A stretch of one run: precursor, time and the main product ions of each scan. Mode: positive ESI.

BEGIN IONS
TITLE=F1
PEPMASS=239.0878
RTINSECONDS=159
192.1075 12
199.9244 8
233.0698 7
239.0879 100
END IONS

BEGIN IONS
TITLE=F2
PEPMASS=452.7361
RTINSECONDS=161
141.1146 8
184.9149 8
215.0103 7
224.9343 9
254.1613 7
263.1378 100
264.1387 9
272.1730 7
312.9326 8
350.1717 7
357.2093 7
370.1993 21
408.2321 15
430.7357 7
END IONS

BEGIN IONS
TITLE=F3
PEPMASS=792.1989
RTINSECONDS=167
110.0686 18
191.0905 10
212.1046 10
213.0838 9
220.9392 10
263.1379 16
464.9792 11
470.8529 10
547.0026 9
594.1943 10
661.8502 9
683.3392 10
780.4178 9
792.1960 100
END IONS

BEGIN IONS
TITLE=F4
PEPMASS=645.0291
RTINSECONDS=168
269.1302 39
306.9752 22
328.7029 31
398.7039 22
460.7223 23
472.9577 24
474.7789 29
486.7728 26
495.0034 25
504.9936 23
543.9504 37
571.2228 24
638.0648 34
645.0264 100
END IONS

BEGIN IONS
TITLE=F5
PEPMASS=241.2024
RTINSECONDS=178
83.0203 5
84.0808 4
85.0668 6
85.0820 6
95.0857 5
111.0109 8
123.1147 8
124.1164 5
126.9677 5
207.1484 3
213.0952 3
241.2024 100
END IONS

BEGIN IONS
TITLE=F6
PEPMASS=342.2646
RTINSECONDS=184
123.1170 6
194.9307 9
200.1000 9
257.9744 8
268.0489 7
270.0112 10
285.0807 7
285.1061 6
286.7566 5
302.0828 10
312.9757 8
342.2667 100
END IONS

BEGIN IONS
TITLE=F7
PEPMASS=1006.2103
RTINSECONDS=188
204.1088 7
385.2269 7
613.2847 9
635.8273 12
640.8685 8
644.0149 100
646.8618 7
762.1730 11
780.9165 11
800.7057 8
810.8247 18
881.8782 9
892.9436 10
902.9030 11
END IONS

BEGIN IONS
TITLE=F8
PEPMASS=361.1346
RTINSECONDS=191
120.9667 20
173.0700 11
228.9348 11
230.9482 11
240.9209 13
247.0346 11
254.9030 11
263.1617 100
272.9661 11
303.1975 11
309.1476 11
317.0816 12
343.2149 18
345.1611 13
END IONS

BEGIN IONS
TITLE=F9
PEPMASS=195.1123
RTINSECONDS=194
83.0220 7
98.9842 7
107.0264 8
134.0293 8
135.0452 9
136.9497 5
139.0511 23
139.1097 9
163.0197 12
195.1120 100
END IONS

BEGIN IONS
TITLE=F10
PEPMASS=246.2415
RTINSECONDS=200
122.9907 9
124.0832 7
132.9614 7
185.9956 5
203.1420 8
226.9317 6
228.2321 23
243.0938 5
246.2380 100
END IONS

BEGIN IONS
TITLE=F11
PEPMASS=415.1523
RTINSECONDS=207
125.0593 10
133.1018 10
142.9387 100
145.1003 7
161.1332 8
216.1779 14
249.0878 9
259.1961 6
275.1238 7
280.7523 11
318.2292 7
320.0112 8
330.1307 12
415.1530 17
END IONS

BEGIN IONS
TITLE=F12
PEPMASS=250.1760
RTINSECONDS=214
188.0293 11
203.9546 11
205.1269 6
250.1774 100
END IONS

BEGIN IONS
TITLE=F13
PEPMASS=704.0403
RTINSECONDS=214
266.0955 8
272.8993 8
279.0493 10
279.0937 9
326.9750 10
543.7888 10
641.9582 9
644.0106 100
645.0125 18
646.0063 14
651.3752 9
664.9561 13
702.0625 9
702.3704 14
END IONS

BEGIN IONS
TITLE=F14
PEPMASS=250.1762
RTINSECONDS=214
95.0877 11
134.9995 10
188.1068 8
188.9133 9
223.0654 9
250.1784 100
END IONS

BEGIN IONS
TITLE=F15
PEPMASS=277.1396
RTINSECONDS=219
98.9845 4
201.0445 5
207.1029 5
211.0464 6
217.9235 4
230.9566 5
277.1395 100
END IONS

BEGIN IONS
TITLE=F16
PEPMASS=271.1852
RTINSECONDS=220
83.0236 6
135.0446 8
167.0564 4
195.1334 9
201.0571 11
226.1922 6
255.1463 5
271.1862 100
END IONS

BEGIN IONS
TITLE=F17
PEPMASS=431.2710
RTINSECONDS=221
161.1287 95
179.9426 87
235.1701 59
243.8961 51
270.9037 51
340.3281 87
359.1833 100
372.8784 46
385.4352 87
386.9473 69
401.2303 77
413.1761 67
413.1983 85
420.7887 67
END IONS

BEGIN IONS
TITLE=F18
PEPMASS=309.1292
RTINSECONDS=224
220.9252 4
223.0918 4
231.0915 4
247.1982 3
256.9282 4
268.8629 3
286.8483 5
307.1914 12
309.1301 100
END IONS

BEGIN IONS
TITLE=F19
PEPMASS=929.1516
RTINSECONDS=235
216.8649 12
308.1239 100
309.1238 24
326.1368 24
327.2137 13
610.8197 11
644.0079 46
645.0102 15
730.9700 11
754.6525 17
778.6394 13
882.6835 11
905.1545 21
907.4562 24
END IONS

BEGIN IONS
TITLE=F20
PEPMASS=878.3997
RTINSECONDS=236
80.9480 3
84.0445 3
249.7444 3
256.8210 4
261.1054 4
308.1232 100
309.1273 15
310.1355 4
326.1349 12
593.2625 25
594.2703 6
595.2673 4
635.3051 4
873.3887 4
END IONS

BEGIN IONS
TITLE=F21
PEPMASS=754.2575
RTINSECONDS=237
188.0233 9
223.1280 8
253.1015 8
286.1272 21
298.1282 8
299.1420 49
300.1407 10
329.0912 9
450.1140 19
459.2234 10
554.6587 9
584.2597 100
585.2611 25
633.0255 8
END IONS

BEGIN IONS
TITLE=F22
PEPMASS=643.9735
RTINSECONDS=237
205.1955 64
231.9306 98
258.0141 57
260.8767 66
274.8724 77
327.1538 84
394.2541 66
542.8883 64
555.9180 64
560.1992 66
583.2265 100
586.7343 61
589.8671 82
597.1464 59
END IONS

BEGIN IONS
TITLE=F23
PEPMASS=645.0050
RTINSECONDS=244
134.0874 65
216.8985 56
343.7773 56
356.9571 53
394.1517 58
428.7811 53
429.0694 81
457.7801 86
479.8204 100
523.0024 60
557.9819 58
586.2211 70
599.3172 63
641.8439 84
END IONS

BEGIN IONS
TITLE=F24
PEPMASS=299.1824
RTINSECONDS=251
80.9465 3
111.1124 4
162.9424 4
195.1161 3
207.1635 3
253.1753 12
282.3062 3
299.1822 100
END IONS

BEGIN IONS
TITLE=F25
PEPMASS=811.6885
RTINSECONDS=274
86.0889 7
140.0532 9
184.0704 100
304.9134 7
405.2143 8
427.8806 7
475.2324 9
485.2827 7
520.1606 6
592.7177 12
635.0943 10
666.5730 7
767.0085 7
795.5172 7
END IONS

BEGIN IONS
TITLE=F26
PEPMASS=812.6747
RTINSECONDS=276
172.9198 9
184.0714 100
326.1747 7
428.2402 6
487.1947 5
511.3075 6
538.2812 6
542.3391 5
596.0700 5
599.7174 6
608.2105 6
646.5790 6
652.9401 7
812.6675 19
END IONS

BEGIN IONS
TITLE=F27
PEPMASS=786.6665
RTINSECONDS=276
125.0004 14
184.0736 100
185.0715 16
407.9525 7
414.9119 8
438.8060 7
446.2269 9
454.7669 7
458.9273 7
693.4791 9
722.8899 10
725.9493 8
728.8949 9
771.0604 11
END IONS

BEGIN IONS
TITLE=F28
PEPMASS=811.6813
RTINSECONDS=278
87.0536 7
184.0429 12
184.0708 100
452.7147 7
467.0714 8
517.0932 9
558.0549 8
642.9595 9
659.1230 9
689.0173 9
695.8486 10
718.0029 9
777.1292 10
807.6481 10
END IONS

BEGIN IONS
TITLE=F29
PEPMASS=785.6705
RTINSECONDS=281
124.9977 4
132.9901 8
184.0717 100
185.0725 10
186.0789 6
413.2117 5
522.9904 5
526.8912 6
538.7606 5
547.3021 6
597.9029 5
643.6110 5
742.2137 6
782.5226 5
END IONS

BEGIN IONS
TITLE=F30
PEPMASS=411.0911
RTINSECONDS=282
113.0939 8
151.0488 6
293.2030 4
337.1869 6
353.2752 5
357.1344 5
369.1290 3
372.2206 6
384.7051 6
403.2922 6
409.1124 4
409.1939 4
409.2487 4
411.0940 100
END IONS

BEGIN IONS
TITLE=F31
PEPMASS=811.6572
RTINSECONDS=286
86.0966 5
100.9446 6
184.0725 100
185.0830 5
271.9433 4
333.1938 4
358.8553 6
430.7739 4
509.1230 4
547.0316 6
625.5811 4
629.0403 5
742.8915 4
808.6341 11
END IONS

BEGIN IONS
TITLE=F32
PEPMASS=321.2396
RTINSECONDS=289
155.1053 7
169.0247 5
198.1305 6
229.0026 4
277.9566 6
319.2212 17
321.2380 100
END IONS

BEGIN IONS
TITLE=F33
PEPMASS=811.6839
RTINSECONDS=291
148.9600 4
184.0733 100
185.0711 6
274.9608 4
330.9062 3
334.1845 4
380.9173 4
418.1685 3
625.5005 4
688.0835 4
696.2296 3
775.2660 4
793.6637 4
808.6572 4
END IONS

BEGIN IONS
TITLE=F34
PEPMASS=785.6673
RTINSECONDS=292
86.0966 3
124.9951 3
180.8581 4
184.0725 100
185.0741 12
318.8026 3
322.1446 4
475.2325 3
508.4057 3
599.2401 3
599.5595 5
723.5618 4
751.3239 4
783.3979 4
END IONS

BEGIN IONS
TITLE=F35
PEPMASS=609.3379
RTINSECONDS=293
199.1532 9
230.8367 10
299.2362 10
403.3230 9
433.3650 12
440.0329 10
455.0888 8
507.3579 9
523.4728 12
550.9073 9
567.4431 9
599.0229 9
606.4456 7
609.3442 100
END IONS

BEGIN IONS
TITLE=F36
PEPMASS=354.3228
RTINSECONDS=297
77.0060 26
83.0219 10
83.0856 10
103.0536 9
111.0589 9
117.0753 10
127.0929 12
139.0750 13
299.1286 10
313.2898 22
314.2879 12
331.3023 100
332.3152 15
354.3207 26
END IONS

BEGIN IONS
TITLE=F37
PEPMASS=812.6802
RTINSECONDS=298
82.9442 2
86.0967 2
184.0714 100
185.0770 2
365.1817 2
441.9302 2
529.3054 2
626.1989 2
631.1904 2
694.2427 2
695.3406 2
808.6057 4
810.6072 3
812.6815 14
END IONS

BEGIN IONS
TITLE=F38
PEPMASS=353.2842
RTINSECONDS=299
77.0066 11
95.0135 14
99.0618 16
129.0723 22
143.9962 10
147.0816 26
275.2382 10
294.9758 9
295.2790 10
313.1281 10
313.2911 16
331.3024 100
332.3086 17
333.3151 22
END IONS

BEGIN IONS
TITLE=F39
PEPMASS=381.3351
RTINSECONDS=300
149.0211 78
184.0751 69
201.1102 60
310.8838 71
320.7870 44
321.2394 100
323.2632 60
343.2258 62
344.3296 87
363.3142 96
379.3123 36
END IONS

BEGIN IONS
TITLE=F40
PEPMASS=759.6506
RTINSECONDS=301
104.1006 6
184.0724 100
239.1685 6
323.8042 6
350.7541 5
363.1531 6
365.1763 6
415.2664 4
426.3039 6
505.7442 5
548.9965 5
576.9542 5
617.6068 8
699.4702 4
END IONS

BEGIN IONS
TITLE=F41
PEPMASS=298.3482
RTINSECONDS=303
83.0851 11
169.0551 7
175.9901 6
179.1799 6
217.1341 5
254.8558 8
256.2669 7
282.8478 7
298.3483 100
END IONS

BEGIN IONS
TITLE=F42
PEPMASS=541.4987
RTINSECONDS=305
95.0808 12
241.0563 11
295.2536 7
297.2441 12
309.1937 7
355.1656 11
398.1180 10
425.3154 12
479.2457 10
508.2894 13
523.4892 11
538.5970 11
539.2614 9
541.4996 100
END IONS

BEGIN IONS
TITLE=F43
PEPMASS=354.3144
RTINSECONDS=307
77.0066 8
80.9491 11
83.0836 8
95.0175 9
99.0609 17
117.0731 16
162.9050 9
169.2082 12
242.0705 10
313.2982 21
314.2925 35
331.3003 100
332.3080 14
349.3067 9
END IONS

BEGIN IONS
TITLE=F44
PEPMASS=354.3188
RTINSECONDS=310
77.0051 18
77.0306 7
87.0231 7
121.1052 9
131.0862 20
147.0829 17
310.9295 8
313.2907 24
331.3018 100
332.2901 9
335.3115 9
338.3372 11
349.3131 9
354.3211 22
END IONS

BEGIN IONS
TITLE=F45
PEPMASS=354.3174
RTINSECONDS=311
101.0406 12
115.0773 9
127.0931 9
145.0987 10
176.1053 11
182.8872 10
295.2922 17
313.2909 44
314.2964 10
331.3044 100
332.2991 16
333.2991 10
349.3205 16
354.3198 66
END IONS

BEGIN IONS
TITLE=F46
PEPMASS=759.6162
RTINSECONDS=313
184.0712 100
185.0746 8
386.1446 2
431.1009 2
431.1192 3
445.1371 2
497.2154 2
618.0263 2
631.1823 3
647.2449 2
689.3663 2
699.5213 2
712.5138 3
757.6384 3
END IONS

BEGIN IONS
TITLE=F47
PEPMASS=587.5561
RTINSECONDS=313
140.9945 9
261.2169 8
369.8158 15
398.2368 8
406.3102 9
438.2619 9
445.2553 9
513.4382 8
524.9763 10
525.3276 8
554.1832 13
567.3014 8
585.4037 8
587.5486 100
END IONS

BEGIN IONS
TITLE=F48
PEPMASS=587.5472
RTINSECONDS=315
224.1482 5
249.2166 7
256.8225 7
299.1398 5
361.1546 6
434.8168 5
438.2835 7
471.1618 5
473.1104 5
544.0486 5
545.1367 6
546.9623 8
548.4369 5
587.5441 100
END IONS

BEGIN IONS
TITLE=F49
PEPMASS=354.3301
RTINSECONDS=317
89.0407 9
111.0625 8
111.1148 9
133.0977 8
147.1176 8
175.1475 9
189.1643 9
212.2045 11
295.2850 11
313.2915 40
314.2917 10
331.3039 100
332.3098 19
336.3229 10
END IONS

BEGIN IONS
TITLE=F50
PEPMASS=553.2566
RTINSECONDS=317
242.8395 8
326.7416 8
327.0809 10
376.7935 9
387.7808 12
475.4389 10
476.9268 8
508.9270 10
549.9769 8
550.2661 9
550.6252 60
551.6285 23
551.6745 9
553.2543 100
END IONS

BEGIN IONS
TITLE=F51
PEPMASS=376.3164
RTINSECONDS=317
90.9758 6
376.3188 100
END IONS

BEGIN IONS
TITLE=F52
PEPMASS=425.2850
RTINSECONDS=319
85.0640 6
128.9988 5
154.9727 7
234.1393 7
237.1022 6
249.9550 9
289.1380 5
302.8937 4
325.2550 5
359.8129 5
363.2156 6
367.1870 4
395.2871 5
425.2867 100
END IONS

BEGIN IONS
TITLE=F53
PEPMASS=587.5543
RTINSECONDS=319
90.9774 88
111.0415 100
240.1259 88
301.1462 95
306.8490 73
356.1737 80
374.9231 80
380.8276 76
387.2616 90
459.3351 95
471.3637 78
525.3046 83
584.3901 88
585.3481 100
END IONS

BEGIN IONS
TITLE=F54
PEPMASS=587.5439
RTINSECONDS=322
166.0653 8
184.0773 6
236.2307 8
278.8260 7
279.0901 9
299.1353 7
352.3517 6
402.8799 6
431.3065 6
435.3004 6
502.2970 5
540.3047 8
558.0298 8
587.5482 100
END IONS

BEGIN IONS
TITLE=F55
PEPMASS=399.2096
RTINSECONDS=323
184.0596 9
189.9823 8
193.1969 9
314.3358 9
316.0406 4
335.7887 8
339.1468 7
378.9880 7
379.2132 5
396.4197 6
397.2118 9
397.3152 15
397.3778 7
399.2072 100
END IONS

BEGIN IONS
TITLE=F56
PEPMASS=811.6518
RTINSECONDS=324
124.9989 2
146.9806 2
184.0722 100
185.0761 8
624.5822 1
625.5732 3
751.5274 3
808.5873 1
END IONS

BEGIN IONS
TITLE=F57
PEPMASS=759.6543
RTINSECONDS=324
104.1065 3
124.9986 2
139.9862 2
184.0725 100
185.0758 5
186.0734 2
339.3079 2
431.3147 2
432.7452 2
435.2329 2
593.4017 2
644.4153 2
653.9519 2
757.6187 2
END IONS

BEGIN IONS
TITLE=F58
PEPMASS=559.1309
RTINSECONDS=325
161.1347 4
223.0571 5
224.0563 8
297.0703 4
301.2103 36
302.2161 17
317.6798 5
374.3758 6
382.3319 5
389.9642 6
508.4174 5
519.0720 5
557.3752 8
559.1318 100
END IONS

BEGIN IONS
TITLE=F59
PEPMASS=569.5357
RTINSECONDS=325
117.0345 2
141.1079 2
300.3062 3
301.2302 1
311.3118 3
317.2466 2
318.2537 2
325.2312 1
525.3107 1
535.3349 2
551.5220 5
552.5168 2
566.5669 2
569.5339 100
END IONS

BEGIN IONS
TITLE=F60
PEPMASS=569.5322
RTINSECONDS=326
282.2795 1
283.2797 3
299.3070 2
300.3039 3
310.3107 3
311.3105 1
317.2494 2
331.3010 1
525.3072 2
551.5175 6
552.5312 2
566.5662 4
567.3180 2
569.5309 100
END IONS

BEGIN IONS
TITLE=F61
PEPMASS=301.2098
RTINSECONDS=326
82.9451 2
84.0756 2
125.1380 4
141.8641 2
146.1174 3
155.1436 2
162.9056 3
191.1727 2
240.2343 3
256.9167 2
258.2528 5
299.1851 9
299.3496 16
301.2098 100
END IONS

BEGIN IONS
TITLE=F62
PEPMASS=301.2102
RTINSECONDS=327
85.1046 6
110.0999 4
111.1190 6
123.1112 5
140.1153 7
218.8603 4
240.2394 6
258.2539 19
259.1496 5
261.8694 4
276.2613 4
299.1754 13
299.3467 7
301.2118 100
END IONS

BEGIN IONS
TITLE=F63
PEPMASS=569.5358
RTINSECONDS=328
239.2428 8
300.3056 7
302.7992 7
311.3143 12
312.3312 13
314.2931 9
328.3379 12
329.3506 7
388.0273 7
511.2082 9
527.1833 8
551.5264 15
566.5577 12
569.5297 100
END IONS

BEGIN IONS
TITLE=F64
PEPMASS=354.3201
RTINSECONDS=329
95.0184 9
113.0772 15
121.0649 11
127.0928 9
131.0878 9
155.1247 11
189.8928 10
313.2893 34
314.3070 12
331.3021 100
332.3088 18
333.2921 15
352.1888 11
354.3173 35
END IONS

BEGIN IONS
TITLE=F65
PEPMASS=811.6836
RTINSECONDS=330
124.9989 1
166.0624 1
184.0716 100
185.0727 3
262.2484 1
587.5652 1
748.5744 1
755.4103 1
793.6688 1
807.6403 3
808.5873 1
808.6320 2
809.6725 1
END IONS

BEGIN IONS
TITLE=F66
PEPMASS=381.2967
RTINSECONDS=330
114.0864 7
121.0953 6
141.0742 8
167.1423 7
184.0725 10
299.2722 8
321.3163 6
336.3145 7
337.1660 6
338.3441 33
341.3120 6
363.9938 7
378.7925 11
381.2985 100
END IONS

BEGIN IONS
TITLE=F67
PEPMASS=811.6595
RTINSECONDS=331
86.0951 1
146.9815 1
184.0716 100
185.0750 5
748.5563 1
794.6682 1
808.6135 1
811.6687 20
END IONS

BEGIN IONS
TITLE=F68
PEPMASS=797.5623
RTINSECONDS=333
80.9487 31
82.9451 18
166.0637 9
184.0717 53
185.0723 8
187.0378 7
380.7927 7
437.1906 100
438.8067 9
439.2536 45
440.2215 8
441.2608 23
515.0078 8
795.6020 9
END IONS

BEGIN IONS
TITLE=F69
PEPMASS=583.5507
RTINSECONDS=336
195.1096 61
261.2384 68
299.1447 68
335.1738 55
335.1989 52
381.2979 59
385.1900 64
392.0916 48
407.1686 55
498.0941 57
546.7766 59
568.5402 62
581.2879 100
581.3562 54
END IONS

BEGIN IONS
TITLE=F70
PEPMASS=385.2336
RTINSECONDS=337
85.1007 7
109.0290 8
171.0290 9
233.2305 7
236.2425 10
253.9425 7
271.1529 7
321.3130 9
338.3375 6
352.2898 7
382.3140 7
383.3102 11
383.3448 7
385.2337 100
END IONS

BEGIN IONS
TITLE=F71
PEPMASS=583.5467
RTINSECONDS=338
184.0717 43
225.8705 67
285.1173 69
310.3159 72
326.3111 57
341.1635 46
344.9970 43
381.3064 56
406.7361 49
437.1334 77
523.3391 62
524.4098 49
525.4086 56
583.5428 100
END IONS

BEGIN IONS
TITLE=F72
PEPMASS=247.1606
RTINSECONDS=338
124.0860 100
124.1131 7
125.0451 7
148.0771 6
165.1090 6
189.1126 7
231.0952 6
END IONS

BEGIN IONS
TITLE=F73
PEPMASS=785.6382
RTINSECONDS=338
124.9944 1
184.0723 100
185.0755 6
722.5491 1
END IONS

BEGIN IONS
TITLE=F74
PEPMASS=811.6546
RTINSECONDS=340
184.0718 100
185.0759 7
186.0761 1
627.5403 1
628.5479 1
748.5564 2
749.5613 2
751.5333 4
752.5330 1
808.5811 2
808.6213 2
809.5861 1
END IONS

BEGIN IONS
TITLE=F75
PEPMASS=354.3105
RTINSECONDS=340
77.0049 33
85.0447 22
89.0446 12
95.0150 12
101.0408 30
129.0701 12
183.2091 13
248.2062 12
295.2863 31
313.2921 40
314.2935 29
314.3870 13
331.3008 100
332.3029 27
END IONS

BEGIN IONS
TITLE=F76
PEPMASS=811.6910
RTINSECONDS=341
124.9992 4
184.0715 100
185.0772 10
282.7113 1
627.5141 2
629.5326 1
640.5067 1
751.5355 1
807.6352 3
808.5884 2
808.6471 2
END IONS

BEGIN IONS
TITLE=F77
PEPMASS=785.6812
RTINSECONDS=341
184.0718 100
185.0747 6
END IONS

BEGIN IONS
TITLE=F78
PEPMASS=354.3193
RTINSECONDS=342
79.0195 11
93.0355 19
99.0634 10
113.0764 17
117.0710 15
131.0860 27
295.2707 18
313.2926 29
331.3029 100
332.3061 17
333.2952 11
338.2697 14
349.3141 18
354.3183 28
END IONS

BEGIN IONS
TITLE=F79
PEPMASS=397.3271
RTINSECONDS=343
137.1329 7
158.9581 13
165.1544 10
184.0723 8
194.0187 7
208.8919 12
258.8214 6
358.1421 8
366.7595 9
368.2844 6
369.2024 7
379.3169 6
395.2079 12
397.3298 100
END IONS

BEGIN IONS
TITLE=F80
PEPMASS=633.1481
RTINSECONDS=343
80.9480 6
218.0754 4
223.0622 6
227.0338 6
269.9937 6
288.0131 5
343.0102 5
347.2613 5
441.1530 5
474.9123 6
559.4311 5
626.7734 5
629.5685 8
633.1534 100
END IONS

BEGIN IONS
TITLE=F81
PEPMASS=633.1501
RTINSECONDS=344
223.0622 3
225.0618 3
237.9094 3
301.0506 2
355.0674 5
356.0662 4
357.0653 6
358.0762 2
371.0972 3
372.1035 6
373.0970 7
375.0797 2
448.1143 3
633.1515 100
END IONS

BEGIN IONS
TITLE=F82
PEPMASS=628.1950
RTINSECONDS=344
223.0616 61
225.0425 17
266.9973 13
281.0495 24
282.0500 12
297.0824 26
299.0567 24
341.0136 14
355.0688 89
356.0726 20
371.0999 100
372.1019 45
429.0926 27
445.1192 23
END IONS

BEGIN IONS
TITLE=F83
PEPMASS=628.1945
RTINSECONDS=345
223.0619 39
225.0444 18
285.0095 34
297.0829 18
299.0588 36
300.0580 19
343.1068 18
355.0681 96
356.0687 33
359.0276 30
371.0987 100
372.0979 20
373.0929 24
429.0869 19
END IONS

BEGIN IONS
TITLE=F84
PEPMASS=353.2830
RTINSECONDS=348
89.0417 4
129.8338 4
157.1014 3
168.8704 6
212.0933 5
285.0039 3
313.3036 12
313.8977 5
331.2988 28
332.3015 5
335.0997 5
349.3167 10
351.2559 6
353.2825 100
END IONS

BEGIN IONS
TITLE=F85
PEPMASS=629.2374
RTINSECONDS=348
167.0497 6
197.0823 7
269.2228 6
297.0833 7
303.9074 8
331.1020 89
331.3874 6
332.1030 19
333.1139 16
343.1024 12
355.0740 10
372.1071 11
448.7861 6
629.2343 100
END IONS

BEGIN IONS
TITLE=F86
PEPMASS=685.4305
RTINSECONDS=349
307.9770 12
323.0793 11
353.2823 100
354.2071 10
356.9462 10
441.2417 11
476.3022 10
569.1649 15
641.1669 11
642.1985 12
651.2085 22
652.2310 14
654.1367 13
671.1624 22
END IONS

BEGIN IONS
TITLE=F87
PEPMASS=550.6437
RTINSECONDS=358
208.8907 100
230.9860 76
249.2197 62
265.0632 78
268.1163 78
268.9520 60
282.2813 64
296.3256 96
340.9620 76
393.2215 62
438.1011 76
479.0086 96
512.9854 62
513.1105 76
END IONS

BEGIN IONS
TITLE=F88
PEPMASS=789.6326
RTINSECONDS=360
184.0723 100
185.0751 5
186.0755 2
785.6577 1
786.6405 3
789.6245 15
END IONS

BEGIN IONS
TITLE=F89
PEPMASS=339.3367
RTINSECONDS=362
85.0653 26
95.0841 26
113.0962 28
114.0936 27
123.1118 49
125.1346 23
135.1138 47
135.1303 26
142.1223 37
184.8857 23
240.2364 37
242.8541 24
303.2998 100
321.3098 39
END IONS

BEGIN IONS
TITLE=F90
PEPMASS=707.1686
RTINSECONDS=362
149.0431 8
220.0606 5
223.1035 5
299.0560 5
356.0721 12
358.0586 5
371.1017 6
430.0963 5
499.3016 5
625.1620 5
643.9109 5
644.0003 5
705.5107 5
707.1673 100
END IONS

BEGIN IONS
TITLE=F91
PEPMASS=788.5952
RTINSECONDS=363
184.0723 100
185.0755 9
785.5900 1
785.6508 6
786.6046 3
786.6667 3
END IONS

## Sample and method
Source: Homo sapiens
Mass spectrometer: maXis
Preparation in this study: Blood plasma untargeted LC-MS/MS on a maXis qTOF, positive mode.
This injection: material: blood plasma; method: LC-MS/MS positive mode maXis; clinical group: after antibiotics; time: 030 min after dosing; treatment: probe drugs (omeprazole, dextromethorphan, caffeine, midazolam)
Dataset: INN - Drug Metabolism Blood
Tags: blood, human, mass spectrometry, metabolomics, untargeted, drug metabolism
